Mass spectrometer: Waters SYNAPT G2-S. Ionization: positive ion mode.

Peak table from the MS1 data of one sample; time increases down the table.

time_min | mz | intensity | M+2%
15.33 | 133.030 | 4.6e2 | -
15.33 | 255.132 | 4.1e2 | -
15.34 | 354.161 | 5.2e2 | -
15.34 | 349.106 | 4.7e2 | -
15.34 | 236.058 | 4.2e2 | -
15.35 | 147.044 | 4.0e2 | -
15.35 | 178.056 | 4.6e2 | -
15.35 | 269.111 | 5.0e2 | -
15.37 | 104.998 | 5.4e2 | -
15.37 | 298.173 | 4.3e2 | -
15.37 | 343.276 | 3.9e2 | -
15.37 | 212.090 | 4.1e2 | -
15.42 | 385.801 | 4.2e2 | -
15.43 | 297.141 | 4.6e2 | -
15.43 | 133.029 | 6.2e2 | -
15.43 | 686.184 | 4.3e2 | -
15.44 | 337.088 | 4.4e2 | -
15.44 | 251.027 | 3.7e2 | -
15.45 | 129.035 | 4.7e2 | -
15.45 | 607.046 | 3.6e2 | -
15.46 | 501.041 | 8.6e2 | -
15.46 | 685.185 | 5.7e2 | -
15.46 | 495.050 | 3.7e2 | -
15.46 | 338.042 | 4.7e2 | -
15.46 | 428.838 | 3.9e2 | -
15.46 | 343.275 | 3.7e2 | -
15.48 | 236.058 | 5.1e2 | -
15.48 | 759.206 | 4.0e2 | -
15.48 | 261.054 | 8.7e2 | -
15.48 | 384.254 | 4.7e2 | -
15.48 | 334.330 | 4.1e2 | -
15.48 | 361.358 | 5.2e2 | -
15.48 | 321.757 | 4.3e2 | -
15.48 | 212.090 | 4.3e2 | -
15.48 | 448.043 | 4.2e2 | -
15.50 | 759.210 | 4.2e2 | -
15.51 | 136.010 | 5.7e2 | -
15.52 | 129.034 | 6.9e2 | -
15.54 | 686.192 | 4.6e2 | -
15.55 | 104.998 | 5.3e2 | -
15.55 | 364.281 | 4.4e2 | -
15.55 | 349.105 | 6.0e2 | -
15.55 | 136.011 | 3.9e2 | -
15.56 | 249.071 | 5.9e2 | -
15.57 | 178.057 | 4.3e2 | -
15.57 | 337.092 | 5.4e2 | -
15.57 | 324.189 | 4.0e2 | -
15.58 | 251.030 | 6.4e2 | -
15.58 | 341.213 | 4.4e2 | -
15.59 | 336.092 | 8.4e2 | -
15.59 | 536.151 | 4.8e2 | -
15.59 | 342.758 | 3.8e2 | -
15.60 | 686.192 | 4.0e2 | -
15.60 | 129.036 | 5.2e2 | -
15.60 | 384.255 | 3.7e2 | -
15.65 | 230.100 | 5.5e2 | -
15.65 | 758.203 | 8.4e2 | -
15.65 | 343.275 | 4.4e2 | -
15.65 | 759.196 | 5.2e2 | -
15.66 | 305.296 | 3.6e2 | -
15.66 | 334.329 | 3.7e2 | -
15.67 | 103.019 | 5.7e2 | -
15.67 | 136.009 | 4.7e2 | -
15.67 | 238.020 | 4.0e2 | -
15.67 | 81.068 | 4.0e2 | -
15.67 | 607.046 | 3.9e2 | -
15.69 | 279.131 | 4.1e2 | -
15.69 | 340.040 | 4.5e2 | -
15.69 | 458.462 | 6.6e2 | -
15.70 | 337.090 | 4.4e2 | -
15.70 | 178.054 | 4.0e2 | -
15.70 | 687.184 | 5.0e2 | -
15.70 | 832.218 | 4.0e2 | -
15.71 | 612.173 | 5.3e2 | -
15.72 | 341.214 | 3.6e2 | -
15.72 | 269.111 | 6.8e2 | -
15.72 | 133.029 | 5.4e2 | -
15.72 | 101.004 | 3.7e2 | -
15.73 | 119.013 | 6.6e2 | -
15.73 | 136.009 | 3.9e2 | -
15.77 | 536.152 | 6.7e2 | -
15.77 | 297.141 | 5.0e2 | -
15.77 | 349.105 | 4.1e2 | -
15.77 | 605.050 | 4.5e2 | -
15.77 | 338.041 | 6.4e2 | -
15.78 | 503.038 | 4.9e2 | -
15.78 | 458.460 | 4.6e2 | -
15.78 | 833.220 | 4.7e2 | -
15.79 | 113.003 | 5.1e2 | -
15.79 | 161.049 | 3.7e2 | -
15.79 | 263.100 | 8.6e2 | -
15.79 | 497.052 | 6.3e2 | -
15.80 | 713.054 | 4.0e2 | -
15.82 | 687.180 | 7.8e2 | -
15.82 | 129.035 | 6.1e2 | -
15.82 | 212.090 | 5.0e2 | -
15.83 | 761.211 | 4.5e2 | -
15.83 | 713.053 | 4.5e2 | -
15.87 | 762.197 | 5.1e2 | -
15.87 | 613.173 | 3.8e2 | -
15.88 | 605.053 | 4.0e2 | -
15.88 | 104.999 | 3.8e2 | -
15.88 | 337.089 | 3.8e2 | -
15.88 | 458.462 | 5.3e2 | -
15.89 | 613.165 | 5.1e2 | -
15.89 | 486.497 | 3.9e2 | -
15.90 | 361.088 | 5.4e2 | -
15.90 | 334.332 | 4.1e2 | -
15.90 | 354.162 | 3.7e2 | -
15.90 | 444.050 | 7.0e2 | -
15.90 | 236.058 | 4.0e2 | -
15.90 | 835.227 | 6.0e2 | -
15.91 | 458.464 | 4.7e2 | -
15.91 | 349.107 | 4.2e2 | -
15.91 | 324.188 | 3.9e2 | -
15.92 | 514.518 | 5.4e2 | -
15.92 | 305.297 | 4.6e2 | -
15.93 | 71.048 | 5.6e2 | -
15.94 | 295.126 | 3.6e2 | -
15.94 | 907.232 | 3.9e2 | -
15.94 | 249.071 | 3.8e2 | -
15.94 | 104.998 | 4.0e2 | -
15.95 | 391.046 | 4.6e2 | -
15.96 | 906.237 | 6.4e2 | -
15.96 | 486.493 | 4.0e2 | -
15.98 | 873.243 | 5.7e2 | -
15.99 | 391.044 | 4.1e2 | -
15.99 | 713.049 | 3.7e2 | -
15.99 | 249.073 | 3.7e2 | -
16.00 | 605.050 | 4.2e2 | -
16.00 | 875.239 | 3.8e2 | -
16.00 | 161.049 | 3.6e2 | -
16.01 | 907.240 | 8.6e2 | -
16.01 | 874.258 | 4.6e2 | -
16.01 | 713.057 | 3.7e2 | -
16.02 | 514.528 | 6.1e2 | -
16.02 | 763.208 | 4.2e2 | -
16.02 | 81.069 | 3.7e2 | -
16.02 | 536.157 | 6.3e2 | -
16.02 | 836.228 | 4.3e2 | -
16.04 | 875.252 | 6.8e2 | -
16.04 | 800.230 | 4.4e2 | -
16.04 | 337.094 | 3.7e2 | -
16.04 | 495.052 | 4.2e2 | -
16.05 | 334.330 | 5.3e2 | -
16.05 | 361.087 | 5.1e2 | -
16.05 | 212.091 | 3.6e2 | -
16.08 | 875.241 | 8.5e2 | -
16.08 | 980.264 | 6.0e2 | -
16.08 | 801.229 | 3.8e2 | -
16.10 | 284.324 | 3.6e2 | -
16.11 | 515.528 | 5.5e2 | -
16.11 | 354.161 | 3.8e2 | -
16.11 | 340.040 | 3.8e2 | -
16.11 | 249.071 | 4.1e2 | -
16.12 | 305.297 | 6.2e2 | -
16.12 | 982.264 | 5.0e2 | -
16.12 | 799.229 | 6.4e2 | -
16.13 | 763.201 | 8.0e2 | -
16.13 | 800.233 | 4.5e2 | -
16.15 | 442.050 | 4.9e2 | -
16.18 | 613.167 | 4.2e2 | -
16.18 | 711.057 | 3.6e2 | -
16.18 | 269.111 | 3.6e2 | -
16.19 | 877.248 | 6.3e2 | -
16.19 | 950.264 | 5.6e2 | -
16.20 | 349.104 | 4.9e2 | -
16.21 | 141.034 | 7.5e2 | -
16.21 | 240.264 | 4.1e2 | -
16.21 | 337.093 | 4.7e2 | -
16.21 | 391.044 | 3.8e2 | -
16.22 | 334.330 | 4.2e2 | -
16.22 | 763.207 | 3.8e2 | -
16.22 | 503.040 | 5.9e2 | -
16.23 | 486.492 | 5.2e2 | -
16.23 | 613.173 | 3.6e2 | -
16.24 | 336.092 | 7.9e2 | -
16.24 | 951.251 | 4.4e2 | -
16.24 | 263.100 | 8.6e2 | -
16.25 | 537.152 | 4.9e2 | -
16.27 | 284.325 | 5.4e2 | -
16.31 | 349.106 | 4.3e2 | -
16.33 | 1023.288 | 7.2e2 | -
16.33 | 129.035 | 5.0e2 | -
16.33 | 1057.265 | 5.0e2 | -
16.33 | 838.222 | 3.7e2 | -
16.36 | 607.045 | 4.5e2 | -
16.36 | 458.460 | 6.7e2 | -
16.37 | 113.003 | 5.3e2 | -
16.37 | 912.234 | 5.0e2 | -
16.39 | 876.249 | 5.2e2 | -
16.39 | 503.038 | 4.3e2 | -
16.41 | 1128.284 | 4.6e2 | -
16.41 | 429.082 | 3.9e2 | -
16.42 | 336.095 | 4.1e2 | -
16.42 | 71.048 | 3.9e2 | -
16.42 | 552.046 | 3.8e2 | -
16.42 | 1025.285 | 8.4e2 | -
16.42 | 495.051 | 4.4e2 | -
16.42 | 230.101 | 4.3e2 | -
